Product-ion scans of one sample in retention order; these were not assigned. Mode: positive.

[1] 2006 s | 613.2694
BEGIN PEAKS
221.138;2
239.160;46
327.257;2
339.972;18
557.439;3
594.831;2
596.168;100
596.837;3
END PEAKS

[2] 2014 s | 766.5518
BEGIN PEAKS
183.999;100
184.913;5
364.236;6
375.213;6
377.286;5
403.324;19
581.634;5
624.654;4
625.528;83
679.446;68
706.498;5
707.441;4
748.558;22
749.509;12
END PEAKS

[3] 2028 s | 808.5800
BEGIN PEAKS
183.986;98
482.361;26
537.406;8
621.431;8
623.514;7
649.426;14
650.443;25
654.573;4
666.427;5
667.597;10
678.560;5
749.524;5
790.574;100
791.657;4
END PEAKS

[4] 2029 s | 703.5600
BEGIN PEAKS
184.061;100
185.087;18
186.164;7
364.284;2
395.399;1
451.390;1
629.528;1
637.339;2
644.764;2
656.860;2
667.598;2
671.357;2
685.680;16
694.513;2
END PEAKS

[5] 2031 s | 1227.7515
BEGIN PEAKS
520.554;19
844.660;39
862.687;20
900.656;28
930.424;31
986.492;41
1006.728;49
1008.706;19
1024.790;50
1042.531;22
1065.822;19
1098.658;24
1154.644;19
1209.756;100
END PEAKS

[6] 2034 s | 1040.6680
BEGIN PEAKS
518.493;4
536.578;15
537.510;1
554.452;2
698.663;4
716.634;1
816.763;1
860.691;11
878.757;3
922.562;1
938.263;1
1022.700;100
1023.742;4
1032.277;1
END PEAKS

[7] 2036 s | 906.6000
BEGIN PEAKS
283.276;32
607.581;28
645.686;24
646.611;100
688.590;16
808.031;16
819.500;34
832.683;22
846.484;17
850.396;20
862.484;14
877.764;18
888.604;84
889.694;47
END PEAKS

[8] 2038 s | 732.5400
BEGIN PEAKS
184.025;100
185.032;28
186.033;10
END PEAKS

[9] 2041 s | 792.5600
BEGIN PEAKS
183.990;20
401.235;2
403.311;1
505.297;1
593.632;1
605.564;12
606.576;16
607.563;100
608.431;2
651.537;5
733.507;1
774.514;6
792.550;1
END PEAKS

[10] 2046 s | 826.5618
BEGIN PEAKS
95.085;4
102.055;4
109.101;2
119.085;3
120.966;3
124.037;2
132.138;100
184.073;82
203.179;3
222.013;10
341.304;20
605.548;3
627.532;11
643.467;2
END PEAKS

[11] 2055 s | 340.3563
BEGIN PEAKS
81.047;5
95.059;6
109.135;6
135.065;9
149.139;6
247.212;14
265.222;34
266.272;11
283.255;10
284.145;24
304.277;37
305.290;14
322.300;100
323.303;29
END PEAKS

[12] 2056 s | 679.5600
BEGIN PEAKS
184.019;66
184.996;18
186.015;5
340.118;1
567.315;16
595.403;10
605.396;5
607.389;3
623.400;100
624.294;2
661.464;50
662.554;5
END PEAKS

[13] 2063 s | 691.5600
BEGIN PEAKS
184.022;100
185.011;36
186.026;15
550.650;1
635.512;3
673.583;20
674.554;1
691.552;2
END PEAKS

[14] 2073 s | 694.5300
BEGIN PEAKS
184.004;100
184.992;32
186.001;14
336.207;9
337.273;5
359.249;3
570.479;4
582.437;1
638.396;8
676.465;5
END PEAKS

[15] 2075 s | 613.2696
BEGIN PEAKS
239.175;41
269.250;2
298.348;2
327.233;11
339.949;15
358.175;1
488.530;2
489.569;2
501.372;2
556.532;3
557.360;22
594.639;4
596.137;100
597.032;2
END PEAKS

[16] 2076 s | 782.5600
BEGIN PEAKS
184.017;100
184.988;21
186.029;6
462.373;1
495.413;1
628.675;1
641.532;11
723.528;5
764.584;5
END PEAKS

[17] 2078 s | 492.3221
BEGIN PEAKS
254.178;2
270.275;2
288.306;3
418.442;3
419.292;2
422.356;1
435.315;14
436.265;31
437.165;3
456.423;1
473.425;5
474.451;46
475.310;100
483.518;3
END PEAKS

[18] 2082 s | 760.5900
BEGIN PEAKS
184.020;100
184.979;3
186.020;2
496.455;2
506.409;5
522.420;2
575.528;8
605.529;2
606.570;24
619.495;14
701.524;1
717.434;11
742.588;6
743.552;3
END PEAKS

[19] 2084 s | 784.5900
BEGIN PEAKS
184.009;100
184.979;4
341.283;4
464.342;5
482.388;6
577.598;2
599.522;5
625.608;3
643.519;32
723.489;9
725.492;7
741.457;4
766.560;26
767.554;2
END PEAKS

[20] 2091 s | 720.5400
BEGIN PEAKS
184.042;100
185.023;24
185.994;7
336.231;1
359.249;4
360.218;2
362.242;14
579.533;2
596.568;3
661.531;1
664.501;1
702.563;7
END PEAKS

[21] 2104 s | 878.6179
BEGIN PEAKS
184.044;2
536.534;23
554.486;5
577.571;7
578.586;3
579.630;6
604.684;2
605.690;6
695.530;7
698.600;4
819.620;34
820.578;4
860.630;100
861.658;6
END PEAKS

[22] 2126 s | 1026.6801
BEGIN PEAKS
264.218;4
520.561;8
521.647;18
522.633;13
540.518;11
682.669;4
684.606;5
701.907;3
846.738;15
864.661;22
979.465;6
1008.726;100
1009.778;4
1014.603;6
END PEAKS

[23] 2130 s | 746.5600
BEGIN PEAKS
184.026;100
185.013;24
186.008;9
359.222;5
361.351;1
362.242;2
386.219;7
388.242;21
408.336;3
605.571;5
622.595;2
728.526;7
729.573;2
END PEAKS

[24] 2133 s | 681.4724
BEGIN PEAKS
229.105;4
251.097;6
259.026;7
393.359;5
501.508;11
543.375;34
545.401;24
557.463;16
561.402;61
569.338;4
597.370;9
607.367;6
625.420;39
663.477;100
END PEAKS

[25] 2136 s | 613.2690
BEGIN PEAKS
221.168;2
239.174;39
269.256;4
303.227;2
327.277;17
339.932;15
358.170;2
501.351;8
542.523;2
556.422;4
557.387;85
594.782;6
596.137;100
597.011;2
END PEAKS

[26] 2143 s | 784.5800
BEGIN PEAKS
184.025;100
185.018;22
186.028;9
464.361;2
577.593;1
599.584;3
643.568;10
697.530;2
723.575;2
725.498;3
741.545;1
766.612;7
767.559;1
END PEAKS

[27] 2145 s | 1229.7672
BEGIN PEAKS
366.184;23
522.742;30
540.630;100
702.654;19
724.083;13
743.789;13
864.576;75
905.843;18
1026.697;91
1044.739;12
1067.778;49
1093.382;14
1173.679;14
1211.906;25
END PEAKS

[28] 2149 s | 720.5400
BEGIN PEAKS
125.000;4
184.073;100
185.077;24
186.077;11
END PEAKS

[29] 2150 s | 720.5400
BEGIN PEAKS
184.005;100
184.992;29
185.993;12
238.194;3
336.179;69
357.188;2
359.239;2
360.182;2
362.196;8
364.247;5
385.252;32
579.502;2
596.472;2
702.482;16
END PEAKS

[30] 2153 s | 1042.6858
BEGIN PEAKS
538.605;21
556.521;100
718.614;26
862.707;1
880.695;29
937.351;1
1024.822;8
1025.772;3
END PEAKS

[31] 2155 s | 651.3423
BEGIN PEAKS
184.017;6
193.054;5
277.216;6
295.243;56
321.953;25
341.264;9
356.973;4
403.206;3
459.277;4
539.262;8
594.259;4
595.362;100
632.758;3
634.218;67
END PEAKS

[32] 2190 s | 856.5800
BEGIN PEAKS
184.015;100
283.091;2
657.602;15
671.606;7
673.562;2
769.478;6
770.523;2
776.479;6
796.583;11
797.540;7
837.688;3
838.681;13
839.546;4
856.589;3
END PEAKS

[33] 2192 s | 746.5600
BEGIN PEAKS
184.022;100
185.014;24
185.984;9
359.243;5
362.233;44
385.271;19
386.244;2
388.257;17
390.246;2
408.263;1
605.539;4
622.547;1
728.519;13
729.601;2
END PEAKS

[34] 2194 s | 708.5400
BEGIN PEAKS
184.012;100
185.016;33
186.007;14
350.220;26
359.248;9
596.375;2
651.436;2
652.448;19
690.506;6
END PEAKS

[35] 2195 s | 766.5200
BEGIN PEAKS
184.044;18
583.459;1
623.540;8
624.542;13
625.535;100
626.483;2
707.498;8
END PEAKS

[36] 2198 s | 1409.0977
BEGIN PEAKS
685.677;3
703.602;59
704.599;6
705.642;8
706.570;74
717.621;3
720.500;7
809.775;2
886.635;4
887.638;3
888.776;8
889.641;100
890.613;2
1350.206;1
END PEAKS

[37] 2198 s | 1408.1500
BEGIN PEAKS
685.630;3
686.726;4
702.731;2
703.578;55
704.597;100
705.606;51
706.495;2
717.694;3
718.704;6
719.708;3
886.643;24
887.689;60
888.694;53
889.690;2
END PEAKS

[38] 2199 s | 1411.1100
BEGIN PEAKS
703.594;37
704.593;62
705.596;41
706.548;52
707.546;79
708.540;45
718.673;4
720.579;6
721.546;10
722.646;6
889.641;45
890.624;100
891.628;81
1352.074;5
END PEAKS

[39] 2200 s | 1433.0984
BEGIN PEAKS
685.614;2
703.587;62
717.648;2
727.681;1
729.695;2
730.557;73
731.533;2
744.571;7
833.719;1
854.676;1
886.703;2
913.591;100
914.402;3
1374.158;1
END PEAKS

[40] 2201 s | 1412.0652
BEGIN PEAKS
705.604;4
706.542;94
707.529;100
708.481;4
709.622;3
720.558;15
721.586;11
830.601;1
889.679;5
890.598;8
891.604;4
892.571;3
893.600;2
1354.095;6
END PEAKS

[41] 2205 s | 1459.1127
BEGIN PEAKS
685.616;2
703.600;60
717.588;2
756.586;78
757.465;1
770.571;8
859.736;2
880.681;1
886.680;2
939.664;100
940.896;2
1400.111;1
END PEAKS

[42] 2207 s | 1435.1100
BEGIN PEAKS
685.694;2
703.599;58
704.628;6
705.631;2
717.685;2
730.638;4
731.577;5
732.579;78
746.629;9
835.822;2
886.778;2
913.691;2
914.675;9
915.662;100
END PEAKS

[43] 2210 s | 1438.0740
BEGIN PEAKS
705.725;4
706.573;86
707.558;5
720.576;13
731.666;5
732.580;100
733.571;6
734.579;6
746.577;12
889.600;5
915.600;7
917.656;8
918.644;5
1379.062;6
END PEAKS

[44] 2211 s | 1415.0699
BEGIN PEAKS
706.595;44
707.597;100
708.584;96
709.588;41
720.584;7
721.603;15
722.623;13
723.599;5
793.757;2
890.780;4
891.674;7
892.683;5
893.668;2
1356.135;8
END PEAKS

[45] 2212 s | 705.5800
BEGIN PEAKS
184.031;100
185.013;33
186.045;13
687.608;19
END PEAKS

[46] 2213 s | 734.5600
BEGIN PEAKS
184.015;100
185.026;25
186.022;11
359.228;1
376.255;4
716.482;1
END PEAKS

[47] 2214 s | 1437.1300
BEGIN PEAKS
703.640;31
704.643;65
705.643;29
706.578;16
707.623;13
730.592;19
731.657;21
732.659;37
733.570;80
734.645;52
748.676;13
915.687;33
916.687;100
917.641;80
END PEAKS

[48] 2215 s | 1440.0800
BEGIN PEAKS
706.593;62
707.579;90
708.576;58
720.623;9
721.585;13
722.651;7
732.573;60
733.600;100
734.603;68
746.588;5
747.628;15
748.610;11
916.689;6
1381.102;11
END PEAKS

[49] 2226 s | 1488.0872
BEGIN PEAKS
706.581;77
707.636;6
720.570;11
732.561;41
756.561;51
770.625;7
781.643;6
782.606;100
784.526;6
796.755;12
889.661;6
967.752;7
968.788;5
1429.175;10
END PEAKS

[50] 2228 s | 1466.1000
BEGIN PEAKS
706.566;4
707.587;2
732.606;60
733.591;100
734.597;63
746.676;9
747.612;15
748.592;9
759.585;3
760.681;6
915.652;2
916.654;6
917.678;5
1407.099;8
END PEAKS

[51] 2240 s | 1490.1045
BEGIN PEAKS
707.501;2
732.579;87
733.558;5
734.554;2
746.612;13
756.569;2
757.620;4
758.604;100
772.621;13
783.586;4
784.677;4
915.681;5
941.705;5
1431.168;7
END PEAKS

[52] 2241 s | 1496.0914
BEGIN PEAKS
732.607;87
733.596;72
746.590;12
747.613;11
764.593;92
765.606;100
778.636;12
779.679;11
791.683;9
794.661;6
916.748;5
948.691;6
977.666;7
1438.100;9
END PEAKS

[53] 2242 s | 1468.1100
BEGIN PEAKS
703.643;14
704.621;13
732.583;22
733.627;78
734.617;100
735.608;67
736.704;25
747.675;10
748.606;12
749.635;10
764.683;20
765.607;19
947.669;15
948.700;25
END PEAKS

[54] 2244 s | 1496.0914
BEGIN PEAKS
524.425;1
706.558;4
732.578;85
733.280;3
746.622;12
764.586;100
765.562;2
778.602;14
790.627;6
804.596;1
915.646;5
947.658;4
1437.194;6
END PEAKS

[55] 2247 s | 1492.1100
BEGIN PEAKS
732.632;59
733.585;84
734.617;52
746.705;7
747.686;14
748.609;6
758.584;51
759.573;100
760.584;73
772.579;8
773.693;15
774.684;6
916.743;5
1432.893;11
END PEAKS

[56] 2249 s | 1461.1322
BEGIN PEAKS
703.596;55
704.609;2
717.685;4
728.609;2
729.667;9
732.559;6
754.564;3
755.648;3
758.582;88
772.711;8
915.732;5
940.857;2
941.684;100
1402.178;2
END PEAKS

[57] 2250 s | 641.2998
BEGIN PEAKS
249.214;3
267.215;67
267.854;3
340.012;22
419.237;1
420.237;2
476.368;2
528.287;3
529.354;1
583.350;4
584.359;34
585.370;15
622.762;3
624.239;100
END PEAKS

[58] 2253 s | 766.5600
BEGIN PEAKS
184.012;100
184.998;16
185.988;5
480.413;1
481.404;1
524.312;2
525.335;5
526.362;3
623.501;1
624.551;2
625.540;22
707.501;2
748.590;1
749.509;1
END PEAKS

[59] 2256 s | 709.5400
BEGIN PEAKS
184.012;100
185.013;44
186.005;34
187.006;5
625.488;3
653.429;3
691.498;1
END PEAKS

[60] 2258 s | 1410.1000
BEGIN PEAKS
678.583;36
692.654;4
703.579;49
704.587;49
706.578;67
707.578;53
718.612;4
720.664;6
721.644;4
732.581;32
733.597;3
746.633;5
889.576;79
890.630;100
END PEAKS

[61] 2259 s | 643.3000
BEGIN PEAKS
137.066;1
267.219;38
268.231;12
269.214;14
340.033;6
341.110;6
342.002;12
586.512;3
587.520;3
624.389;2
626.198;100
END PEAKS

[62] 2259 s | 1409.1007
BEGIN PEAKS
677.548;3
685.678;3
703.577;62
704.619;2
705.623;2
706.556;79
717.633;3
720.567;8
732.655;3
733.674;3
886.677;2
889.597;100
890.545;2
1350.078;2
END PEAKS

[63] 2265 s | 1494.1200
BEGIN PEAKS
732.594;24
733.600;71
734.598;92
735.594;67
736.640;25
747.683;14
748.673;12
758.622;19
759.632;70
760.619;100
761.619;81
762.673;38
774.656;10
1435.163;24
END PEAKS

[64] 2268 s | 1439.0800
BEGIN PEAKS
706.564;87
707.570;82
708.247;2
720.610;12
721.588;13
732.589;90
733.589;100
746.601;11
747.582;13
889.609;4
890.702;6
915.675;5
916.665;5
1380.171;10
END PEAKS

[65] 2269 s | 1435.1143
BEGIN PEAKS
685.576;2
702.606;2
703.617;66
717.667;3
732.592;81
733.628;2
746.591;10
835.681;2
856.554;1
886.743;2
889.615;1
915.644;100
916.620;2
1376.145;2
END PEAKS

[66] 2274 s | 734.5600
BEGIN PEAKS
184.045;100
185.021;32
186.033;13
END PEAKS

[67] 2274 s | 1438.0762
BEGIN PEAKS
704.699;1
705.731;3
706.566;97
720.565;12
732.580;100
733.652;3
734.588;1
746.588;16
817.763;2
889.725;5
915.687;7
916.728;3
917.717;2
1379.072;5
END PEAKS

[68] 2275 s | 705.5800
BEGIN PEAKS
184.036;100
184.997;32
186.029;11
649.463;1
687.556;22
END PEAKS

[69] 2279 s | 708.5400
BEGIN PEAKS
184.021;100
184.994;32
186.001;13
652.483;1
END PEAKS

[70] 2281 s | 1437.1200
BEGIN PEAKS
678.464;8
679.606;13
703.657;29
704.609;58
705.656;57
732.626;60
733.567;76
734.557;48
747.778;16
758.713;8
759.656;10
915.728;32
916.654;100
917.663;57
END PEAKS

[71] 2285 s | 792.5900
BEGIN PEAKS
183.999;100
184.982;5
508.362;1
524.312;1
525.324;2
605.560;2
606.576;3
607.581;16
623.532;1
650.519;2
651.553;14
733.483;1
774.607;1
END PEAKS

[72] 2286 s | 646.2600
BEGIN PEAKS
269.326;16
270.305;17
281.249;20
311.359;10
336.182;10
364.341;21
390.260;10
589.529;38
590.472;11
611.283;10
627.683;29
628.651;100
629.462;66
637.163;52
END PEAKS

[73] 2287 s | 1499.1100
BEGIN PEAKS
716.608;5
717.634;4
732.548;59
733.583;46
741.702;4
746.643;10
747.619;8
766.620;89
767.601;100
780.695;11
781.649;7
915.796;8
916.719;5
1440.020;7
END PEAKS

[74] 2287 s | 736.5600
BEGIN PEAKS
184.020;100
185.000;29
186.014;28
186.990;9
187.994;2
350.232;2
351.257;3
352.299;1
482.343;1
595.538;3
677.556;3
718.571;2
END PEAKS

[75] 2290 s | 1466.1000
BEGIN PEAKS
706.566;4
707.629;5
732.593;58
733.591;100
734.595;61
746.609;9
747.611;15
748.630;9
759.588;5
760.614;4
915.740;4
916.652;6
917.697;5
1407.189;7
END PEAKS

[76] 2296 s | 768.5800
BEGIN PEAKS
184.009;100
185.011;24
186.018;9
483.410;1
625.583;2
626.575;1
627.555;13
709.506;2
750.630;1
END PEAKS

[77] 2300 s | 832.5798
BEGIN PEAKS
184.000;100
504.334;1
522.349;2
550.359;2
633.612;2
647.588;4
648.531;7
649.509;4
771.564;4
772.513;46
773.525;20
814.502;1
END PEAKS

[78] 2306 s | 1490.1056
BEGIN PEAKS
707.529;1
732.575;85
733.176;2
746.597;11
758.591;100
772.613;12
783.590;2
784.719;1
843.720;1
915.646;5
941.690;6
1431.064;6
END PEAKS

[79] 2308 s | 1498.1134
BEGIN PEAKS
716.584;4
732.583;54
733.674;3
740.618;3
746.604;10
758.638;3
765.639;2
766.610;100
780.583;11
782.554;3
792.699;6
915.620;7
949.672;4
1439.079;6
END PEAKS

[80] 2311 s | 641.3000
BEGIN PEAKS
249.208;3
267.235;72
267.996;1
339.984;22
622.639;2
624.246;100
END PEAKS

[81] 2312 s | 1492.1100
BEGIN PEAKS
732.598;53
733.630;83
734.604;49
746.637;7
747.685;12
748.633;6
758.604;50
759.620;100
760.625;60
772.744;6
773.732;10
774.728;7
916.688;4
1433.165;11
END PEAKS

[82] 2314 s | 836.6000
BEGIN PEAKS
184.009;100
185.004;21
186.013;3
523.415;2
553.353;1
651.573;14
818.703;1
END PEAKS

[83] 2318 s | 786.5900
BEGIN PEAKS
184.028;100
185.024;24
186.010;9
645.544;9
727.530;2
743.501;10
END PEAKS

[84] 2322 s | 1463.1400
BEGIN PEAKS
704.707;3
705.605;58
706.462;2
719.699;3
758.587;100
759.670;3
772.624;10
773.808;1
861.683;2
882.698;2
888.747;2
941.632;91
942.759;4
943.613;1
END PEAKS

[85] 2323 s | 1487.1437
BEGIN PEAKS
704.686;2
705.646;58
719.703;3
729.674;3
754.678;2
758.687;2
782.602;100
783.663;4
784.664;5
796.663;8
965.689;90
966.708;4
967.711;5
1428.150;2
END PEAKS

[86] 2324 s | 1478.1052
BEGIN PEAKS
719.903;2
720.577;80
721.183;3
732.623;13
734.566;12
746.612;16
758.589;100
759.705;3
760.664;3
772.569;14
805.757;1
903.786;5
941.743;5
1419.135;8
END PEAKS

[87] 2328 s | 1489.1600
BEGIN PEAKS
705.675;51
706.685;22
707.691;11
730.670;4
731.508;5
758.665;5
782.725;22
783.638;30
784.588;100
785.740;5
798.626;10
965.699;5
966.741;18
967.693;92
END PEAKS

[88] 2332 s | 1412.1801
BEGIN PEAKS
688.654;1
705.606;51
706.625;100
707.601;55
719.688;2
720.636;5
721.590;2
888.709;14
889.687;49
890.664;39
891.624;1
1353.184;1
END PEAKS

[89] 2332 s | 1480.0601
BEGIN PEAKS
720.579;42
721.615;76
722.624;35
734.622;7
735.656;8
736.752;10
747.673;16
748.770;9
758.670;40
759.604;100
760.629;41
773.691;9
774.759;7
905.719;8
END PEAKS

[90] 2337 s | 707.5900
BEGIN PEAKS
184.013;100
184.997;31
185.996;11
689.594;7
END PEAKS

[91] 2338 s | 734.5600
BEGIN PEAKS
184.019;100
185.002;31
186.009;13
350.218;6
385.252;2
716.550;2
END PEAKS

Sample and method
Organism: Homo sapiens
Mass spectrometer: LTQ Orbitrap Velos
Study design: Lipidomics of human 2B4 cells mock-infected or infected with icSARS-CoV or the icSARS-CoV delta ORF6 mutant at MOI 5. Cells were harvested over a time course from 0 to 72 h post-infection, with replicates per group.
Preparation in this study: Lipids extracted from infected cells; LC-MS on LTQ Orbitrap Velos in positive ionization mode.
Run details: strain: 2B4; dose: MOI 5; method: lipidomics, positive ionization, LTQ Orbitrap Velos; time: 36 h post-infection; treatment: icSARS-CoV infection; material: cells
Title: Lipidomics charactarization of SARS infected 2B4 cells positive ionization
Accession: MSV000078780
